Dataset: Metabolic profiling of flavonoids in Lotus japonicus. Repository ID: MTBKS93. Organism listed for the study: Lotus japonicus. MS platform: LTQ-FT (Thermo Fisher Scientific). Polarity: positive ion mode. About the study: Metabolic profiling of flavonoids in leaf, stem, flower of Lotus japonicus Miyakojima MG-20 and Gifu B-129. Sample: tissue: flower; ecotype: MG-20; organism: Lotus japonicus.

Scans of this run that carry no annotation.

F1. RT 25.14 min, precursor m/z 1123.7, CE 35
picco 863.5: 31
picco 994.6: 71
picco 995.6: 34
picco 1037.7: 36
picco 1065.6: 999
picco 1066.6: 585
picco 1067.7: 205
picco 1105.6: 216
picco 1106.7: 158
picco 1107.7: 61

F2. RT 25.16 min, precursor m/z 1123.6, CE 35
picco 994.6: 74
picco 995.7: 41
picco 1065.7: 999
picco 1066.7: 607
picco 1067.7: 191
picco 1095.7: 33
picco 1105.7: 230
picco 1106.7: 176
picco 1107.7: 45

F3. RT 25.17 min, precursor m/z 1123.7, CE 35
picco 994.6: 90
picco 995.6: 55
picco 1038.6: 37
picco 1065.6: 999
picco 1066.6: 607
picco 1067.6: 204
picco 1095.7: 31
picco 1105.7: 233
picco 1106.7: 166
picco 1107.8: 60

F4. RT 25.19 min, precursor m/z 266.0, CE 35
picco 249.1: 999

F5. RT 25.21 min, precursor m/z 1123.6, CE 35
picco 898.6: 38
picco 994.6: 78
picco 995.6: 41
picco 1037.7: 42
picco 1065.6: 999
picco 1066.6: 641
picco 1067.7: 229
picco 1095.7: 30
picco 1105.6: 235
picco 1106.6: 140
picco 1107.6: 62

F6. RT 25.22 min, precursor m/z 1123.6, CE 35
picco 994.7: 76
picco 995.6: 40
picco 1037.6: 31
picco 1065.6: 999
picco 1066.6: 609
picco 1067.6: 200
picco 1095.7: 33
picco 1105.6: 251
picco 1106.7: 143
picco 1107.7: 46

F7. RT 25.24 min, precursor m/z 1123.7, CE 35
picco 994.6: 68
picco 995.6: 42
picco 1065.6: 999
picco 1066.6: 576
picco 1067.6: 190
picco 1105.7: 217
picco 1106.6: 135
picco 1107.7: 44

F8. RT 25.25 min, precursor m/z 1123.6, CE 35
picco 994.7: 97
picco 995.7: 36
picco 1065.6: 999
picco 1066.6: 651
picco 1067.7: 163
picco 1105.6: 211
picco 1106.7: 161
picco 1107.8: 50

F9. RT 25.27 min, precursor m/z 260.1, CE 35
picco 97.9: 999
picco 99.0: 64
picco 140.0: 33
picco 242.1: 372
picco 243.1: 65

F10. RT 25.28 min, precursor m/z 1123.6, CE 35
picco 994.6: 82
picco 995.8: 45
picco 1037.7: 34
picco 1065.6: 999
picco 1066.6: 693
picco 1067.6: 178
picco 1095.6: 36
picco 1105.7: 239
picco 1106.7: 163
picco 1107.7: 52

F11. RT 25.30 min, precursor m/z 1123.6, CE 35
picco 994.6: 76
picco 995.6: 48
picco 1037.6: 38
picco 1065.6: 999
picco 1066.7: 594
picco 1067.7: 182
picco 1095.6: 35
picco 1105.7: 243
picco 1106.6: 156
picco 1107.8: 45

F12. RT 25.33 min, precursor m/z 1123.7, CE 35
picco 994.6: 75
picco 995.6: 34
picco 1037.7: 37
picco 1065.6: 999
picco 1066.6: 589
picco 1067.7: 199
picco 1095.6: 35
picco 1105.6: 243
picco 1106.7: 149
picco 1107.9: 55

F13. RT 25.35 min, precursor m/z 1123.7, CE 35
picco 994.5: 66
picco 995.6: 39
picco 1038.7: 32
picco 1065.7: 999
picco 1066.6: 539
picco 1067.6: 152
picco 1095.6: 33
picco 1105.6: 214
picco 1106.7: 147
picco 1107.7: 56

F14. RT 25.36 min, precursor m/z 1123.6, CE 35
picco 994.7: 77
picco 995.6: 48
picco 1037.6: 40
picco 1038.6: 32
picco 1065.7: 999
picco 1066.6: 569
picco 1067.6: 161
picco 1105.7: 242
picco 1106.7: 159
picco 1107.8: 58

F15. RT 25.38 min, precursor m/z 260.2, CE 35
picco 98.0: 999
picco 99.0: 45
picco 140.1: 34
picco 242.1: 305
picco 243.2: 36

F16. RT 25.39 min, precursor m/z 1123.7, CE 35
picco 994.6: 88
picco 995.5: 37
picco 1065.6: 999
picco 1066.6: 640
picco 1067.7: 192
picco 1105.7: 248
picco 1106.7: 126
picco 1107.7: 57

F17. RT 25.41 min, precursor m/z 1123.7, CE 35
picco 994.6: 83
picco 995.6: 51
picco 1037.6: 38
picco 1065.7: 999
picco 1066.6: 641
picco 1067.6: 205
picco 1095.7: 39
picco 1096.7: 31
picco 1105.6: 238
picco 1106.7: 143
picco 1107.7: 40

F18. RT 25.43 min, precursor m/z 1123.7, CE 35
picco 994.7: 72
picco 995.7: 57
picco 1037.7: 45
picco 1065.7: 999
picco 1066.7: 595
picco 1067.7: 208
picco 1095.6: 33
picco 1105.6: 227
picco 1106.7: 147
picco 1107.8: 54

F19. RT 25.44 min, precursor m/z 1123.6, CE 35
picco 994.5: 75
picco 995.6: 42
picco 1065.6: 999
picco 1066.7: 604
picco 1067.8: 170
picco 1095.7: 36
picco 1105.7: 241
picco 1106.6: 154
picco 1107.8: 58

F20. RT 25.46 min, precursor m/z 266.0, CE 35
picco 249.1: 999

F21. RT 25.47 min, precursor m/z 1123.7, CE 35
picco 994.6: 53
picco 995.6: 30
picco 1065.7: 999
picco 1066.6: 602
picco 1067.8: 155
picco 1095.7: 30
picco 1105.7: 259
picco 1106.7: 164
picco 1107.7: 40

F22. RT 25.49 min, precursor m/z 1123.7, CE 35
picco 994.6: 73
picco 995.6: 54
picco 1037.7: 36
picco 1038.6: 32
picco 1065.6: 999
picco 1066.6: 551
picco 1067.6: 187
picco 1105.6: 253
picco 1106.6: 161
picco 1107.7: 51

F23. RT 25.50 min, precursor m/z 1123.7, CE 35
picco 863.4: 30
picco 994.5: 81
picco 995.7: 52
picco 1037.7: 35
picco 1065.6: 999
picco 1066.7: 594
picco 1067.8: 184
picco 1105.7: 226
picco 1106.7: 167
picco 1107.8: 51

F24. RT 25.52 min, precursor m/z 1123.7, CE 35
picco 863.5: 32
picco 994.6: 83
picco 995.6: 41
picco 1037.7: 32
picco 1065.6: 999
picco 1066.6: 583
picco 1067.7: 184
picco 1095.7: 39
picco 1105.6: 247
picco 1106.7: 141
picco 1107.7: 56

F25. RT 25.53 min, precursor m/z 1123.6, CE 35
picco 994.6: 83
picco 995.6: 47
picco 1037.6: 49
picco 1038.6: 35
picco 1065.6: 999
picco 1066.7: 616
picco 1067.6: 160
picco 1095.6: 39
picco 1105.7: 245
picco 1106.7: 163
picco 1107.7: 58

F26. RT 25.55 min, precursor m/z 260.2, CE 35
picco 98.0: 999
picco 99.0: 55
picco 140.1: 38
picco 242.2: 303
picco 243.2: 45

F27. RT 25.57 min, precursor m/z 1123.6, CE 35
picco 994.5: 56
picco 995.6: 36
picco 1065.6: 999
picco 1066.7: 572
picco 1067.7: 185
picco 1095.7: 41
picco 1105.7: 265
picco 1106.7: 140
picco 1107.7: 61

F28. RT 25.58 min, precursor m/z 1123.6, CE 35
picco 994.7: 63
picco 995.6: 45
picco 1037.5: 40
picco 1065.6: 999
picco 1066.6: 622
picco 1067.7: 195
picco 1105.6: 242
picco 1106.6: 145
picco 1107.7: 60

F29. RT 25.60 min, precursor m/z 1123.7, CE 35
picco 994.6: 68
picco 995.6: 39
picco 1037.7: 36
picco 1065.7: 999
picco 1066.6: 619
picco 1067.6: 189
picco 1095.6: 43
picco 1105.7: 246
picco 1106.7: 130
picco 1107.7: 58

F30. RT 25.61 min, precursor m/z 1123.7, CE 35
picco 994.7: 72
picco 995.6: 36
picco 1037.6: 43
picco 1038.6: 38
picco 1065.6: 999
picco 1066.6: 576
picco 1067.7: 220
picco 1095.7: 36
picco 1105.7: 225
picco 1106.7: 147
picco 1107.8: 44

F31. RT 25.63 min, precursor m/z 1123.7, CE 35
picco 994.6: 64
picco 995.6: 44
picco 1037.6: 32
picco 1065.7: 999
picco 1066.6: 618
picco 1067.6: 211
picco 1105.7: 213
picco 1106.7: 145
picco 1107.6: 44

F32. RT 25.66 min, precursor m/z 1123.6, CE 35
picco 994.5: 73
picco 995.7: 53
picco 1037.7: 32
picco 1065.6: 999
picco 1066.6: 566
picco 1067.7: 203
picco 1105.7: 226
picco 1106.7: 149
picco 1107.7: 46

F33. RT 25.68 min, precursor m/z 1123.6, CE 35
picco 994.6: 77
picco 995.6: 62
picco 1037.6: 40
picco 1038.7: 31
picco 1065.6: 999
picco 1066.6: 653
picco 1067.7: 183
picco 1095.6: 36
picco 1105.6: 204
picco 1106.6: 153
picco 1107.7: 46

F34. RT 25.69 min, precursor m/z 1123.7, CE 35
picco 994.6: 75
picco 995.6: 45
picco 1037.7: 44
picco 1065.7: 999
picco 1066.7: 597
picco 1067.7: 192
picco 1095.7: 39
picco 1105.7: 215
picco 1106.7: 146
picco 1107.7: 50

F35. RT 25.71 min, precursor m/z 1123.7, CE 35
picco 863.5: 34
picco 994.6: 68
picco 995.6: 47
picco 1037.6: 30
picco 1038.5: 31
picco 1065.6: 999
picco 1066.6: 661
picco 1067.7: 189
picco 1095.6: 30
picco 1105.7: 231
picco 1106.7: 180
picco 1107.8: 52

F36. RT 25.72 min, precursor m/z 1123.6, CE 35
picco 994.6: 76
picco 995.7: 36
picco 1037.7: 45
picco 1065.7: 999
picco 1066.7: 602
picco 1067.6: 186
picco 1095.7: 33
picco 1105.7: 226
picco 1106.7: 150
picco 1107.8: 49

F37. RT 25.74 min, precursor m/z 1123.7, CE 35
picco 994.6: 67
picco 995.6: 43
picco 1037.6: 30
picco 1065.6: 999
picco 1066.7: 575
picco 1067.6: 172
picco 1095.7: 31
picco 1105.7: 221
picco 1106.6: 169
picco 1107.7: 47

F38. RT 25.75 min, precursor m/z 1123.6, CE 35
picco 994.6: 83
picco 995.6: 43
picco 1037.6: 32
picco 1065.6: 999
picco 1066.6: 667
picco 1067.6: 173
picco 1095.6: 38
picco 1105.7: 237
picco 1106.7: 153
picco 1107.8: 48

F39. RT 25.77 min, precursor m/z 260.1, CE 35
picco 98.0: 999
picco 99.0: 48
picco 140.1: 33
picco 242.1: 342
picco 243.1: 36

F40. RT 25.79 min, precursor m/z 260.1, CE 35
picco 98.0: 999
picco 99.0: 51
picco 140.1: 33
picco 242.1: 332
picco 243.2: 52

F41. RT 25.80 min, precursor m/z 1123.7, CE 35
picco 994.6: 68
picco 995.6: 37
picco 1037.6: 39
picco 1065.7: 999
picco 1066.6: 614
picco 1067.6: 178
picco 1095.7: 36
picco 1105.6: 231
picco 1106.7: 148
picco 1107.7: 43

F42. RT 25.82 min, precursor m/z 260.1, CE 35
picco 98.0: 999
picco 99.0: 60
picco 140.1: 36
picco 242.1: 369
picco 243.2: 47

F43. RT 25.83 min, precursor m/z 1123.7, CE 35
picco 994.7: 72
picco 995.6: 50
picco 1037.6: 31
picco 1065.6: 999
picco 1066.6: 611
picco 1067.7: 212
picco 1095.6: 33
picco 1105.7: 226
picco 1106.7: 168
picco 1107.7: 51

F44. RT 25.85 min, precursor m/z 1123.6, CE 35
picco 898.5: 31
picco 994.7: 83
picco 995.6: 36
picco 1037.6: 44
picco 1038.6: 34
picco 1065.7: 999
picco 1066.7: 599
picco 1067.7: 172
picco 1095.8: 35
picco 1105.7: 202
picco 1106.7: 163
picco 1107.7: 50

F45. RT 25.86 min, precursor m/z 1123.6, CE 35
picco 863.3: 31
picco 994.6: 72
picco 1037.7: 31
picco 1065.7: 999
picco 1066.7: 604
picco 1067.6: 176
picco 1105.7: 228
picco 1106.7: 139
picco 1107.8: 53

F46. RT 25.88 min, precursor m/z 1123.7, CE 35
picco 994.6: 75
picco 995.7: 31
picco 1037.7: 37
picco 1065.7: 999
picco 1066.6: 623
picco 1067.6: 187
picco 1095.6: 45
picco 1105.7: 229
picco 1106.7: 138
picco 1107.6: 55

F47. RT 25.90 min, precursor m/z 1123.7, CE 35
picco 994.6: 75
picco 995.6: 71
picco 1037.6: 37
picco 1065.6: 999
picco 1066.6: 670
picco 1067.7: 202
picco 1095.7: 33
picco 1105.6: 244
picco 1106.7: 178
picco 1107.8: 63

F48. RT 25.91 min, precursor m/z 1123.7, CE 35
picco 994.6: 71
picco 995.6: 52
picco 1037.7: 44
picco 1065.6: 999
picco 1066.6: 662
picco 1067.6: 182
picco 1095.5: 39
picco 1105.7: 243
picco 1106.6: 147
picco 1107.7: 62

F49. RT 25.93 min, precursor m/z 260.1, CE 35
picco 98.0: 999
picco 99.1: 64
picco 140.1: 37
picco 242.1: 337
picco 243.1: 37

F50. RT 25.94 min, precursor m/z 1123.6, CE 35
picco 994.6: 59
picco 1037.7: 42
picco 1065.6: 999
picco 1066.6: 544
picco 1067.6: 180
picco 1095.7: 40
picco 1105.7: 234
picco 1106.6: 140
picco 1107.6: 53

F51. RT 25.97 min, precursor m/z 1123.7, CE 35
picco 994.6: 75
picco 995.6: 47
picco 1037.7: 33
picco 1065.6: 999
picco 1066.6: 630
picco 1067.6: 193
picco 1095.7: 34
picco 1105.7: 215
picco 1106.7: 160
picco 1107.8: 43

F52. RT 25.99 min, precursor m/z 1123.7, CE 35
picco 994.6: 72
picco 995.6: 33
picco 1037.7: 41
picco 1065.7: 999
picco 1066.6: 572
picco 1067.6: 185
picco 1095.6: 40
picco 1105.7: 243
picco 1106.7: 136
picco 1107.7: 42

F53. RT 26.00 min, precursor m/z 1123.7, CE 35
picco 863.5: 30
picco 994.6: 85
picco 995.6: 44
picco 1037.7: 38
picco 1065.6: 999
picco 1066.6: 562
picco 1067.7: 200
picco 1095.6: 31
picco 1105.6: 232
picco 1106.7: 169
picco 1107.8: 76

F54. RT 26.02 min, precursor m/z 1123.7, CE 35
picco 863.5: 32
picco 994.6: 71
picco 995.6: 45
picco 1037.7: 33
picco 1065.6: 999
picco 1066.7: 635
picco 1067.8: 207
picco 1095.6: 35
picco 1105.7: 251
picco 1106.7: 116
picco 1107.8: 52

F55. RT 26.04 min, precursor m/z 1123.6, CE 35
picco 994.7: 73
picco 995.7: 44
picco 1037.6: 38
picco 1065.6: 999
picco 1066.7: 587
picco 1067.6: 181
picco 1095.6: 31
picco 1105.7: 242
picco 1106.7: 138
picco 1107.7: 53

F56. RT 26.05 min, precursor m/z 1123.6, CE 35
picco 994.6: 64
picco 995.7: 38
picco 1037.6: 35
picco 1038.6: 31
picco 1065.7: 999
picco 1066.6: 603
picco 1067.6: 204
picco 1095.7: 32
picco 1105.7: 253
picco 1106.7: 139
picco 1107.7: 49

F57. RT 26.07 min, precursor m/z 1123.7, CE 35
picco 994.6: 63
picco 995.6: 45
picco 1065.7: 999
picco 1066.6: 606
picco 1067.7: 209
picco 1095.7: 46
picco 1105.7: 227
picco 1106.7: 186
picco 1107.7: 58

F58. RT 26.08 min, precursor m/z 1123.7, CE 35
picco 994.6: 75
picco 995.6: 36
picco 1037.7: 32
picco 1065.6: 999
picco 1066.7: 603
picco 1067.8: 192
picco 1095.6: 40
picco 1105.7: 231
picco 1106.7: 146
picco 1107.7: 47

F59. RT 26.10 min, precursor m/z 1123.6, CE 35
picco 994.6: 59
picco 995.6: 46
picco 1037.6: 35
picco 1065.6: 999
picco 1066.6: 632
picco 1067.6: 160
picco 1095.7: 36
picco 1105.7: 238
picco 1106.7: 139
picco 1107.7: 44

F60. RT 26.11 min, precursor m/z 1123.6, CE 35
picco 994.6: 72
picco 995.6: 41
picco 1037.6: 37
picco 1065.6: 999
picco 1066.6: 599
picco 1067.7: 157
picco 1095.8: 34
picco 1105.6: 222
picco 1106.6: 155
picco 1107.8: 37

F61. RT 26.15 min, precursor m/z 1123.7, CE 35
picco 994.5: 82
picco 995.7: 46
picco 1037.6: 34
picco 1065.6: 999
picco 1066.7: 605
picco 1067.6: 215
picco 1105.6: 214
picco 1106.7: 168
picco 1107.7: 52

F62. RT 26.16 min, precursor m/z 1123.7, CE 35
picco 994.6: 77
picco 995.6: 39
picco 1037.6: 34
picco 1065.6: 999
picco 1066.6: 577
picco 1067.6: 173
picco 1105.7: 234
picco 1106.7: 156
picco 1107.6: 46

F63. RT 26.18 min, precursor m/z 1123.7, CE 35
picco 994.6: 65
picco 995.6: 40
picco 1037.6: 34
picco 1065.6: 999
picco 1066.6: 612
picco 1067.6: 212
picco 1095.6: 36
picco 1105.6: 218
picco 1106.6: 143
picco 1107.6: 43
